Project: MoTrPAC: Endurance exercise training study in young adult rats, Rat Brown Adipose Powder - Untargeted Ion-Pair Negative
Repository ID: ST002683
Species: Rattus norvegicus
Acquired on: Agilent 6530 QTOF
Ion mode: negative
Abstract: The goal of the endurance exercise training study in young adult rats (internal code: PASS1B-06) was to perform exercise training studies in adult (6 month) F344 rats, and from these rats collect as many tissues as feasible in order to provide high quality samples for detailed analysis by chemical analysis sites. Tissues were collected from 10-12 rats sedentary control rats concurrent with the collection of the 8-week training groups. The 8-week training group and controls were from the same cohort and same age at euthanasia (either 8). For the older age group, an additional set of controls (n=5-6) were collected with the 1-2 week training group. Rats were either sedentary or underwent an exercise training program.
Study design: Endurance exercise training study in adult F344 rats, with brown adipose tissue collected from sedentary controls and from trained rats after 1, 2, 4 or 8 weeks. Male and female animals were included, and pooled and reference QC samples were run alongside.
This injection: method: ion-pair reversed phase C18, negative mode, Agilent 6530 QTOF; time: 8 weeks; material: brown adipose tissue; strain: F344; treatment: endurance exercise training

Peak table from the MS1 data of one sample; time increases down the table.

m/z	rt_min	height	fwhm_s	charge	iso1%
352.947	1.98	3.0e3	23	-	-
639.975	1.98	2.7e3	14	-	-
652.927	1.98	2.4e3	16	-	-
392.965	1.99	9.8e3	21	-	-
580.983	1.99	4.6e3	17	-	-
223.020	1.99	3.6e3	28	-	-
382.011	1.99	3.3e3	18	-	-
450.922	1.99	3.2e3	20	-	-
412.935	1.99	2.5e3	35	-	-
370.924	1.99	2.4e3	18	-	-
305.023	2.01	7.2e3	19	-	-
482.982	2.01	6.7e3	19	-	-
476.965	2.01	6.5e3	19	-	-
574.952	2.01	6.1e3	18	1	35
394.962	2.01	4.5e3	25	-	-
720.976	2.01	4.4e3	16	-	-
614.923	2.01	3.8e3	15	-	-
146.966	2.01	3.4e3	31	-	-
518.949	2.01	3.0e3	15	1	53
514.954	2.01	2.8e3	18	-	-
564.986	2.01	2.7e3	24	-	-
495.945	2.01	2.6e3	30	-	-
416.940	2.01	2.6e3	7	-	-
654.952	2.01	2.4e3	10	-	-
249.979	2.01	2.4e3	9	-	-
562.987	2.03	5.2e3	20	-	-
332.975	2.03	4.5e3	11	-	-
592.939	2.03	4.3e3	16	-	-
640.969	2.03	4.3e3	18	1	50
321.018	2.03	4.0e3	12	-	-
627.018	2.03	3.8e3	16	-	-
396.876	2.03	3.6e3	16	-	-
494.938	2.03	3.6e3	18	-	-
534.917	2.03	3.5e3	10	-	-
703.004	2.03	3.3e3	17	-	-
560.990	2.03	3.3e3	7	-	-
734.926	2.03	2.7e3	16	-	-
614.984	2.03	2.7e3	11	-	-
796.955	2.03	2.6e3	7	-	-
552.887	2.03	2.6e3	16	-	-
135.031	2.04	1.0e4	12	-	-
416.976	2.04	7.2e3	15	-	-
250.973	2.04	5.2e3	9	-	-
414.976	2.04	4.8e3	10	-	-
340.995	2.04	4.6e3	17	-	-
296.900	2.04	4.5e3	14	-	-
598.958	2.04	4.3e3	17	-	-
496.970	2.04	4.2e3	6	-	-
469.030	2.04	3.5e3	23	-	-
490.965	2.04	3.3e3	11	1	43
410.943	2.04	3.3e3	19	-	-
674.938	2.04	3.1e3	16	-	-
632.890	2.04	3.1e3	14	-	-
210.923	2.04	3.0e3	22	-	-
512.934	2.04	2.7e3	15	-	-
796.963	2.04	2.7e3	19	-	-
650.930	2.04	2.5e3	21	-	-
587.002	2.04	2.5e3	20	-	-
634.890	2.04	2.5e3	16	-	-
716.954	2.04	2.4e3	15	-	-
456.932	2.04	2.4e3	13	-	-
528.003	2.04	2.3e3	21	-	-
538.999	2.06	1.1e4	17	1	27
375.019	2.06	8.9e3	5	-	-
982.992	2.06	8.7e3	5	-	-
397.003	2.06	7.6e3	9	-	-
387.028	2.06	7.1e3	25	-	-
558.968	2.06	6.7e3	18	1	49
400.979	2.06	6.6e3	20	-	-
498.981	2.06	6.3e3	17	-	-
1051.947	2.06	6.2e3	4	-	-
516.954	2.06	5.6e3	19	-	-
505.000	2.06	4.7e3	20	-	-
492.951	2.06	4.6e3	20	-	-
656.954	2.06	4.3e3	18	-	-
315.002	2.06	4.1e3	11	-	-
714.959	2.06	3.8e3	16	-	-
252.969	2.06	3.8e3	10	-	-
378.906	2.06	3.6e3	16	-	-
374.927	2.06	3.6e3	21	-	-
368.922	2.06	3.6e3	17	-	-
293.020	2.06	3.3e3	11	-	-
658.942	2.06	3.1e3	17	-	-
572.961	2.06	3.0e3	11	1	53
662.979	2.06	2.9e3	6	-	-
119.036	2.06	2.9e3	9	-	-
696.986	2.06	2.8e3	15	-	-
554.985	2.06	2.7e3	5	-	-
610.908	2.06	2.7e3	16	-	-
232.998	2.06	2.3e3	10	-	-
638.974	2.08	8.3e3	18	-	-
545.015	2.08	8.0e3	16	-	-
621.001	2.08	6.2e3	17	-	-
510.935	2.08	5.6e3	15	-	-
232.870	2.08	5.2e3	17	-	-
334.974	2.08	4.8e3	15	-	-
478.992	2.08	4.6e3	11	-	-
532.925	2.08	4.0e3	16	-	-
616.925	2.08	3.8e3	15	-	-
732.932	2.08	3.3e3	18	-	-
